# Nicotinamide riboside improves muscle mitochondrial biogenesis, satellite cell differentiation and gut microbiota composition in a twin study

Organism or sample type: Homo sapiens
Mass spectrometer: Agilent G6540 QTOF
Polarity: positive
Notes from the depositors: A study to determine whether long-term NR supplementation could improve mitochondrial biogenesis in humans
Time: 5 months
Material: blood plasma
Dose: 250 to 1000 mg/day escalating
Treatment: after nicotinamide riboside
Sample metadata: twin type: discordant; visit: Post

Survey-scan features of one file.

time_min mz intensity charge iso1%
9.10 308.293 4.0e2 - -
9.11 413.265 4.8e2 - -
9.12 556.440 4.3e2 - -
9.13 336.321 6.9e2 - -
9.13 468.389 6.3e2 - -
9.14 119.089 1.1e3 - -
9.14 273.251 4.3e2 - -
9.14 150.113 4.2e2 - -
9.15 279.161 5.3e2 - -
9.15 165.111 5.3e2 - -
9.15 322.285 4.6e2 - -
9.16 380.338 5.6e2 - -
9.16 136.930 4.1e2 - -
9.17 239.081 4.8e2 - -
9.18 512.415 5.4e2 - -
9.18 284.295 5.3e2 - -
9.18 272.234 4.0e2 - -
9.19 199.142 4.4e2 - -
9.19 372.346 4.0e2 - -
9.20 152.946 4.2e2 - -
9.21 214.179 3.7e2 - -
9.22 212.143 5.8e2 - -
9.22 266.224 3.8e2 - -
9.23 235.092 6.3e2 - -
9.24 229.198 5.9e2 - -
9.24 340.350 5.3e2 - -
9.24 103.050 4.9e2 - -
9.24 419.312 4.6e2 - -
9.25 244.191 9.4e2 - -
9.25 226.159 5.0e2 - -
9.25 271.915 4.6e2 - -
9.26 150.111 4.1e2 - -
9.27 483.409 5.1e2 - -
9.27 114.092 3.7e2 - -
9.28 177.959 6.4e2 - -
9.28 203.064 5.6e2 - -
9.28 165.113 5.0e2 - -
9.28 358.368 3.9e2 - -
9.31 162.126 4.8e2 - -
9.32 708.507 6.7e2 - -
9.32 675.675 5.9e2 - -
9.33 496.422 5.4e2 - -
9.33 312.362 4.5e2 - -
9.33 322.284 4.3e2 - -
9.35 336.326 7.1e2 - -
9.35 614.486 5.1e2 - -
9.36 275.934 4.9e2 - -
9.36 266.220 4.1e2 - -
9.36 300.203 4.0e2 - -
9.37 424.363 5.8e2 - -
9.37 251.183 4.0e2 - -
9.38 272.234 7.4e2 - -
9.39 237.233 6.2e2 - -
9.39 350.327 6.2e2 - -
9.39 325.201 5.0e2 - -
9.39 136.931 3.9e2 - -
9.42 284.295 6.1e2 - -
9.42 195.186 6.0e2 - -
9.42 316.322 4.9e2 - -
9.43 218.983 8.1e2 - -
9.45 395.169 3.8e2 - -
9.46 235.000 8.3e2 - -
9.46 208.133 5.8e2 - -
9.46 90.934 3.9e2 - -
9.47 336.323 8.5e2 - -
9.49 556.440 6.9e2 - -
9.49 226.159 6.3e2 - -
9.49 195.184 4.2e2 - -
9.50 157.132 5.6e2 - -
9.50 103.050 5.3e2 - -
9.51 384.347 1.2e3 - -
9.51 322.286 5.0e2 - -
9.52 435.321 1.1e3 - -
9.52 124.039 4.4e2 - -
9.53 565.565 4.7e2 - -
9.54 225.132 6.6e2 - -
9.55 177.957 6.2e2 - -
9.55 146.079 4.6e2 - -
9.55 147.055 4.5e2 - -
9.56 84.959 5.4e2 - -
9.56 273.253 4.4e2 - -
9.56 413.266 4.2e2 - -
9.57 199.143 5.4e2 - -
9.58 111.055 7.5e2 - -
9.58 408.368 7.2e2 - -
9.58 424.362 6.8e2 - -
9.58 239.082 6.0e2 - -
9.58 112.039 5.0e2 - -
9.60 358.092 5.1e2 - -
9.60 218.985 4.9e2 - -
9.60 512.413 4.3e2 - -
9.61 226.182 5.1e2 - -
9.62 428.337 6.4e2 - -
9.62 325.202 3.7e2 - -
9.63 614.481 4.7e2 - -
9.63 139.050 4.7e2 - -
9.63 312.362 4.4e2 - -
9.63 393.290 3.9e2 - -
9.64 166.123 4.3e2 - -
9.65 243.287 5.1e2 - -
9.65 419.314 3.8e2 - -
9.66 137.071 5.3e2 - -
9.67 123.055 5.7e2 - -
9.67 162.125 4.4e2 - -
9.68 284.296 4.4e2 - -
9.68 178.123 4.2e2 - -
9.69 211.088 4.7e2 - -
9.71 181.169 4.6e2 - -
9.73 227.174 5.6e2 - -
9.74 141.959 1.2e3 - -
9.74 358.369 4.8e2 - -
9.74 235.092 4.7e2 - -
9.76 419.311 3.9e2 - -
9.76 133.076 3.8e2 - -
9.77 195.185 6.5e2 - -
9.77 208.134 6.4e2 - -
9.79 123.055 6.4e2 - -
9.80 380.338 5.2e2 - -
9.80 161.070 3.8e2 - -
9.81 199.141 5.0e2 - -
9.82 112.039 5.5e2 - -
9.82 193.929 4.4e2 - -
9.82 358.368 4.3e2 - -
9.82 413.266 3.7e2 - -
9.83 148.112 4.4e2 - -
9.83 185.127 4.3e2 - -
9.84 229.201 5.1e2 - -
9.84 540.447 3.8e2 - -
9.86 437.346 9.6e2 - -
9.86 322.287 4.9e2 - -
9.86 226.158 3.9e2 - -
9.86 273.255 3.9e2 - -
9.87 199.131 7.8e2 - -
9.87 139.050 5.0e2 - -
9.87 243.289 4.9e2 - -
9.87 256.175 4.5e2 - -
9.88 119.089 1.1e3 - -
9.88 225.130 6.5e2 - -
9.89 394.165 1.1e3 - -
9.89 239.147 5.4e2 - -
9.89 235.093 4.7e2 - -
9.90 294.204 4.3e2 - -
9.91 336.324 6.9e2 - -
9.91 203.065 3.8e2 - -
9.92 147.054 5.5e2 - -
9.92 199.143 4.9e2 - -
9.93 570.458 5.8e2 - -
9.93 227.176 5.2e2 - -
9.93 380.336 4.4e2 - -
9.94 212.147 6.5e2 - -
9.96 90.935 6.3e2 - -
9.96 218.982 6.2e2 - -
9.98 111.055 4.2e2 - -
9.99 483.406 3.8e2 - -
10.00 145.985 6.2e2 - -
10.00 182.138 5.8e2 - -
10.00 556.441 4.1e2 - -
10.01 244.191 1.0e3 - -
10.01 279.159 6.8e2 - -
10.01 340.351 4.6e2 - -
10.01 234.956 4.6e2 - -
10.02 208.134 8.5e2 - -
10.02 708.509 6.1e2 - -
10.02 295.209 5.8e2 - -
10.02 196.153 4.3e2 - -
10.02 424.367 4.1e2 - -
10.03 178.106 4.1e2 - -
10.04 212.145 4.9e2 - -
10.05 196.124 3.9e2 - -
10.05 272.234 3.8e2 - -
10.07 195.185 5.2e2 - -
10.07 256.174 4.8e2 - -
10.09 424.361 6.5e2 - -
10.09 322.286 6.0e2 - -
10.09 291.908 3.8e2 - -
10.10 309.227 5.8e2 - -
10.10 193.929 5.3e2 - -
10.11 158.156 9.0e2 - -
10.11 225.129 6.5e2 - -
10.11 172.955 6.4e2 - -
10.11 226.179 5.2e2 - -
10.11 114.091 5.0e2 - -
10.13 143.117 5.5e2 - -
10.13 148.113 4.8e2 - -
10.13 428.336 4.4e2 - -
10.14 364.338 4.4e2 - -
10.15 325.201 4.2e2 - -
10.15 428.341 4.2e2 - -
10.16 540.444 4.9e2 - -
10.17 438.381 6.5e2 - -
10.17 273.253 4.0e2 - -
10.17 408.369 3.9e2 - -
10.18 139.050 6.2e2 - -
10.19 103.050 5.2e2 - -
10.20 132.101 1.4e3 - -
10.20 614.481 5.5e2 - -
10.20 199.129 5.0e2 - -
10.21 212.148 7.8e2 - -
10.21 137.070 6.5e2 - -
10.22 358.365 3.8e2 - -
